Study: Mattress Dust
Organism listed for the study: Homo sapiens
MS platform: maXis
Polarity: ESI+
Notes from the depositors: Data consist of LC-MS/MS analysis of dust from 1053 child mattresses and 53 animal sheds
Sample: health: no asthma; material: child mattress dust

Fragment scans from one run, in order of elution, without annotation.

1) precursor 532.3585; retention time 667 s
+++ [>50%]: 532.3580
+ [<15%]: 133.0865; 144.0765; 166.0881; 177.1114; 188.1019; 221.1387; 289.1621; 333.1850; 334.1923; 377.2138; 378.2199; 421.2397; 463.2443; 482.2653; 525.2875; 526.2953; 529.3961

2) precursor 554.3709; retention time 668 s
+++ [>50%]: 554.3704
+ [<15%]: 133.0857; 144.0747; 166.0890; 177.1097; 421.2401; 551.3891; 551.6307; 552.3890; 552.6357

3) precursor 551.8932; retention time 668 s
+++ [>50%]: 133.0857; 144.0763; 177.1114
++ [15-50%]: 333.1907

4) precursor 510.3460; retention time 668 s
+++ [>50%]: 510.3440
+ [<15%]: 133.0854; 144.0770; 166.0892; 177.1122; 188.1011; 221.1381; 333.1877; 377.2144; 421.2406; 437.2367; 481.2620

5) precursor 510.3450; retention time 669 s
+++ [>50%]: 510.3448
+ [<15%]: 117.0909; 122.0607; 133.0852; 144.0761; 166.0880; 177.1121; 188.1028; 221.1393; 289.1595; 333.1895; 377.2141; 419.2274; 441.3174; 455.3318; 463.2554; 481.2605; 482.2604

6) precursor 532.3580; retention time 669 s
+++ [>50%]: 532.3582
+ [<15%]: 133.0849; 144.0761; 177.1111; 188.1042; 221.1347; 289.1591; 333.1874; 377.2172; 419.2294; 421.2445; 513.3713; 525.2839; 529.3650

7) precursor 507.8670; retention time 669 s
+++ [>50%]: 133.0856; 144.0753; 177.1115
++ [15-50%]: 166.0897; 188.1026; 221.1407; 289.1611; 377.2157; 378.2135; 419.2238; 421.2421; 481.2601; 482.2616; 499.3631
+ [<15%]: 331.1707; 333.1881; 334.1937; 437.2354

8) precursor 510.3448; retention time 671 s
+++ [>50%]: 510.3440
+ [<15%]: 122.0639; 133.0855; 144.0754; 166.0878; 177.1119; 188.1034; 221.1361; 333.1865; 375.2002; 377.2141; 419.2196; 437.2365; 469.3445; 469.3884; 471.3293; 481.2621; 482.2638

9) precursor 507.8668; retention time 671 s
+++ [>50%]: 133.0854; 144.0763; 177.1114
++ [15-50%]: 166.0873; 188.1006; 333.1905; 377.2144; 421.2383; 455.3274; 481.2600; 482.2615

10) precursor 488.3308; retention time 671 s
+++ [>50%]: 488.3305
+ [<15%]: 133.0845; 144.0749; 177.1107; 377.2108; 437.2374; 438.2354; 481.2610

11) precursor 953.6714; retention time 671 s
+++ [>50%]: 953.6726
+ [<15%]: 133.0854; 950.7152; 951.7170

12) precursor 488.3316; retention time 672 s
+++ [>50%]: 488.3313
+ [<15%]: 133.0857; 144.0772; 166.0885; 177.1096; 377.2138; 421.2356; 437.2335; 481.2625

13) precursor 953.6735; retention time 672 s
+++ [>50%]: 953.6750
+ [<15%]: 133.0865; 949.7278; 950.7205

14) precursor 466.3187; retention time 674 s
+++ [>50%]: 466.3182
+ [<15%]: 133.0853; 177.1103; 437.2365

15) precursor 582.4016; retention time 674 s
+++ [>50%]: 582.4009
+ [<15%]: 173.1522

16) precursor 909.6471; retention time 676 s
+++ [>50%]: 909.6468

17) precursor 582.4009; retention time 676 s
+++ [>50%]: 582.4017
+ [<15%]: 173.1504

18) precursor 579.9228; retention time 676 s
+++ [>50%]: 173.1535; 441.3494; 577.3792

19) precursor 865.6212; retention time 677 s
+++ [>50%]: 865.6200
+ [<15%]: 133.0847

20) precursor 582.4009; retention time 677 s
+++ [>50%]: 582.4008
+ [<15%]: 579.4826; 580.4710

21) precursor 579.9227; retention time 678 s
+++ [>50%]: 173.1537; 577.3965

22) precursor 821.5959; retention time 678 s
+++ [>50%]: 821.5958

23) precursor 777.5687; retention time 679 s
+++ [>50%]: 777.5697
+ [<15%]: 133.0853

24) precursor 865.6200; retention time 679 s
+++ [>50%]: 865.6200

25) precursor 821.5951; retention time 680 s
+++ [>50%]: 821.5951
+ [<15%]: 177.1156

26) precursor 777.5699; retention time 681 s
+++ [>50%]: 777.5692
+ [<15%]: 133.0857; 184.0722; 309.2779

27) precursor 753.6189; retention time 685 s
+++ [>50%]: 753.6197
+ [<15%]: 689.5150

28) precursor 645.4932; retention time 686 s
+++ [>50%]: 645.4934

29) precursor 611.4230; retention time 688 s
+++ [>50%]: 611.4230
+ [<15%]: 173.1541; 231.1958; 283.2630; 429.2836; 529.4075; 608.5265; 609.5312

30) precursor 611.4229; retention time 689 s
+++ [>50%]: 611.4236
+ [<15%]: 173.1525; 283.2669; 326.3037; 354.3363; 608.5288
